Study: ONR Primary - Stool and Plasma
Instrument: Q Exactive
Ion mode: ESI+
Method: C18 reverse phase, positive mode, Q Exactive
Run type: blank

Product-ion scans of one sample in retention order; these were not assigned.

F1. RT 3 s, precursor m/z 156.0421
72.938:45 | 73.938:4 | 74.097:14 | 74.938:4 | 90.948:20 | 96.938:2 | 108.958:5 | 113.964:80 | 114.965:7 | 115.964:12 | 128.951:3 | 130.063:11 | 131.974:51 | 132.959:4 | 132.976:7 | 133.974:5 | 156.042:100

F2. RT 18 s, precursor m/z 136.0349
53.940:3 | 56.965:3 | 76.934:3 | 91.055:14 | 94.901:3 | 97.008:12 | 99.004:15 | 104.009:3 | 111.024:4 | 111.969:3 | 113.019:39 | 117.960:5 | 119.050:4 | 122.019:100 | 126.955:5 | 136.035:35

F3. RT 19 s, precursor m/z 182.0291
90.948:2 | 113.964:10 | 116.966:13 | 123.044:3 | 130.982:15 | 131.974:7 | 136.076:12 | 144.997:8 | 147.044:3 | 155.975:4 | 156.998:6 | 158.017:4 | 159.013:100 | 159.969:5 | 160.015:5 | 165.055:4 | 168.014:3 | 176.980:4 | 182.029:2

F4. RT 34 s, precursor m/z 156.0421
55.935:2 | 56.966:2 | 72.938:46 | 73.938:3 | 74.097:19 | 74.938:5 | 87.057:2 | 90.948:24 | 108.958:6 | 111.948:1 | 113.964:69 | 114.966:6 | 115.964:11 | 128.951:3 | 130.063:10 | 131.974:44 | 132.959:5 | 132.977:7 | 133.975:7 | 156.042:100

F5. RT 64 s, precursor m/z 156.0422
55.935:2 | 56.966:2 | 72.938:71 | 73.938:4 | 74.097:18 | 74.938:7 | 90.948:23 | 92.948:3 | 96.969:3 | 108.959:8 | 113.964:94 | 114.966:8 | 115.964:15 | 130.063:12 | 131.974:63 | 132.959:3 | 132.978:8 | 133.975:9 | 149.985:2 | 156.042:100

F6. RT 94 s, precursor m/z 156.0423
56.966:3 | 72.938:57 | 73.938:5 | 74.097:17 | 74.938:5 | 82.999:2 | 90.948:20 | 96.938:2 | 107.907:1 | 108.959:5 | 113.964:73 | 114.966:6 | 115.964:15 | 130.063:9 | 131.974:42 | 132.959:3 | 132.976:5 | 133.975:7 | 144.981:2 | 146.961:2 | 156.042:100

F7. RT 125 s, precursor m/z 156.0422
55.935:2 | 56.966:3 | 72.938:65 | 73.938:6 | 74.097:15 | 74.938:6 | 90.948:27 | 91.949:2 | 92.948:2 | 108.959:7 | 113.964:100 | 114.966:12 | 115.964:23 | 130.063:12 | 131.974:63 | 132.976:5 | 133.975:9 | 156.042:97

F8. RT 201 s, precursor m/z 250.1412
131.836:4 | 156.110:4 | 203.939:18 | 208.944:14 | 226.954:29 | 250.141:100

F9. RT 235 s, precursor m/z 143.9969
56.966:2 | 79.018:6 | 84.960:45 | 88.024:5 | 97.008:10 | 102.971:11 | 120.024:13 | 120.981:6 | 121.966:8 | 122.019:100 | 134.013:3

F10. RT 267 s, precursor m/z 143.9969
56.966:5 | 60.958:2 | 79.018:20 | 84.960:48 | 88.024:17 | 97.008:10 | 102.971:11 | 120.024:10 | 120.981:6 | 121.966:10 | 122.019:100 | 134.012:3

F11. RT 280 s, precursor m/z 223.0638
52.905:6 | 95.974:7 | 155.975:12 | 156.982:9 | 176.981:71 | 194.992:11 | 199.997:100 | 200.973:21 | 207.032:9 | 223.064:53

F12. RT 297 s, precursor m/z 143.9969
56.966:5 | 60.958:3 | 62.930:2 | 79.018:21 | 84.960:52 | 88.024:20 | 97.008:11 | 102.971:15 | 104.009:2 | 120.024:9 | 120.981:7 | 121.966:15 | 122.019:100 | 134.013:2

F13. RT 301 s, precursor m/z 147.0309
50.973:3 | 53.957:4 | 54.965:3 | 64.928:9 | 64.955:6 | 97.008:7 | 122.019:13 | 123.023:9 | 123.964:52 | 124.015:100 | 130.029:26 | 142.025:15 | 147.031:6

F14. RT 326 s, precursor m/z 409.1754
54.664:6 | 57.562:5 | 65.807:7 | 154.960:7 | 190.361:7 | 224.366:8 | 409.176:100

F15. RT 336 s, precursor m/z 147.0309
64.928:12 | 64.956:5 | 102.990:7 | 105.954:7 | 119.086:6 | 122.019:9 | 123.964:85 | 124.015:100 | 130.029:19 | 138.992:5 | 142.025:21 | 147.031:6

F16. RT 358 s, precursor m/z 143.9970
56.966:12 | 60.958:4 | 62.930:5 | 70.013:7 | 79.018:80 | 81.015:4 | 84.960:72 | 88.024:67 | 90.020:3 | 91.028:2 | 97.008:8 | 97.029:3 | 102.970:16 | 103.956:4 | 116.002:3 | 120.024:9 | 120.966:3 | 120.981:9 | 121.966:39 | 122.019:100 | 134.013:3 | 143.996:2

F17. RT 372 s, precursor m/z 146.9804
50.015:5 | 56.966:7 | 64.928:14 | 102.989:7 | 104.908:5 | 105.954:11 | 106.963:6 | 119.086:5 | 122.019:12 | 123.964:100 | 124.015:88 | 130.029:22 | 142.026:11

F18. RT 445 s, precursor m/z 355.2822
77.006:7 | 93.037:24 | 95.016:22 | 100.076:8 | 117.073:11 | 131.088:10 | 249.119:6 | 331.302:11 | 336.305:7 | 355.282:100

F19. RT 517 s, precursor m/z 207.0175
80.948:3 | 115.964:100 | 116.973:5 | 124.087:2 | 133.975:49 | 138.980:2 | 156.990:7 | 165.114:5 | 165.991:7 | 166.097:2 | 184.001:16

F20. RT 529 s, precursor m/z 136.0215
91.055:3 | 93.070:3 | 95.061:7 | 109.076:14 | 136.021:100

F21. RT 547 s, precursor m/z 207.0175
115.964:100 | 116.973:6 | 133.975:50 | 148.087:3 | 156.991:9 | 165.114:6 | 165.991:7 | 166.097:4 | 184.001:19

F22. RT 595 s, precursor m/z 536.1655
64.902:4 | 73.047:9 | 88.959:5 | 91.058:28 | 149.045:15 | 167.055:41 | 239.095:7 | 281.051:10 | 299.061:100 | 300.061:7 | 305.059:5 | 313.236:6 | 344.975:13 | 347.340:5 | 359.027:9 | 395.124:5 | 444.158:6 | 513.663:6
